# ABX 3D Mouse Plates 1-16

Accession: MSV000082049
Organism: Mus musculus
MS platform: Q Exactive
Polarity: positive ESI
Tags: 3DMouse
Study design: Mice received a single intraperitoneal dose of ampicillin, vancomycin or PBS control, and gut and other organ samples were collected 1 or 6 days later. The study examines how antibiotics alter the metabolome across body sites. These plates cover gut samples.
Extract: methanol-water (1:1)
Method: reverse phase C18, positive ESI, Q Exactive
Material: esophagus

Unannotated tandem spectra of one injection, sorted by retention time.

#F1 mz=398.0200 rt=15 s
97.029 37
102.055 24
126.022 59
136.062 43
148.004 558
166.002 23
184.013 89
191.034 25
209.044 40
250.093 74
273.006 301
273.990 28
291.017 999
292.018 73
398.022 61

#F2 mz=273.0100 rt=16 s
84.081 29
148.004 999
148.060 28
166.002 187
183.029 29
184.013 863
185.014 55
191.034 138
209.044 199
273.006 329

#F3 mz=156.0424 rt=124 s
53.939 11
56.965 9
72.938 180
74.097 145
90.948 118
96.969 14
108.958 23
113.964 264
115.964 14
126.972 10
130.063 115
131.975 176
132.959 40
132.976 10
133.975 12
151.960 10
156.042 999

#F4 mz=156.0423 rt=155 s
72.938 445
73.938 18
74.097 185
74.938 19
90.948 231
102.948 13
108.958 52
113.964 661
114.966 28
115.964 72
126.956 27
130.063 143
131.974 442
132.959 25
132.977 23
133.974 17
156.042 999

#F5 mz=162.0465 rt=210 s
57.056 47
80.945 118
84.960 518
102.971 69
111.065 55
116.966 455
119.959 51
120.981 81
138.986 234
139.982 999

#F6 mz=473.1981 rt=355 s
172.953 135
210.968 101
228.978 131
304.182 83
319.197 126
337.207 181
376.675 79
455.186 160
473.200 999

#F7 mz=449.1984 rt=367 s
95.964 43
154.942 191
172.953 682
190.963 174
210.969 320
228.979 248
393.171 76
431.182 60
449.198 999

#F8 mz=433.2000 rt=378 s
65.977 55
73.060 60
140.820 75
145.924 63
154.942 263
172.952 775
190.963 354
228.979 115
256.215 73
405.165 109
415.194 118
433.203 999

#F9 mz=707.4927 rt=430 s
52.959 48
77.051 50
84.981 49
92.962 53
136.887 51
184.074 110
244.795 53
301.891 67
351.728 61
377.349 56
707.493 999

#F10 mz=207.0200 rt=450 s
115.964 999
116.972 65
133.975 453
156.991 44
165.991 62
184.002 112

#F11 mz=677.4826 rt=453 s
106.907 56
112.906 51
184.074 301
247.764 56
254.320 53
266.175 49
354.022 53
374.761 58
531.784 48
677.483 999

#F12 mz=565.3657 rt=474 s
65.000 55
331.331 100
508.435 77
565.364 999

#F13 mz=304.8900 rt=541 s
67.055 26
90.977 999

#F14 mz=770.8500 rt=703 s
90.977 416
91.931 69
94.978 51
121.889 63
158.964 605
226.952 999
283.273 58
362.928 222
409.090 66
540.899 62

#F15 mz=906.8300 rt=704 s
53.984 44
61.890 45
90.977 451
117.920 58
139.103 52
158.964 410
161.077 49
226.952 999
315.753 52
362.930 193

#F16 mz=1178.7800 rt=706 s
90.977 284
158.964 330
226.952 999
294.938 34
362.927 168
430.916 111
498.903 35
726.502 20
938.696 21

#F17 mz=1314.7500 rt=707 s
90.977 287
158.964 340
226.952 999
294.940 25
362.928 158
430.914 96
498.903 23

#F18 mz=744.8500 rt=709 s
64.978 428
90.977 48
164.918 28
200.953 999
226.953 47
336.928 240
404.917 56
553.779 32
585.965 31
590.230 31
613.687 32
643.095 37

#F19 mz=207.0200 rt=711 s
113.964 20
115.964 999
116.972 72
133.975 448
156.991 45
165.991 66
184.002 121

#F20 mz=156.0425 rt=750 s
53.940 222
72.938 549
74.097 177
86.973 33
90.948 280
102.949 71
108.958 40
113.964 770
114.948 77
118.944 33
123.966 38
126.956 204
126.972 33
127.980 30
130.063 143
131.975 501
132.959 273
133.950 94
141.959 94
142.967 40
144.966 214
156.042 999
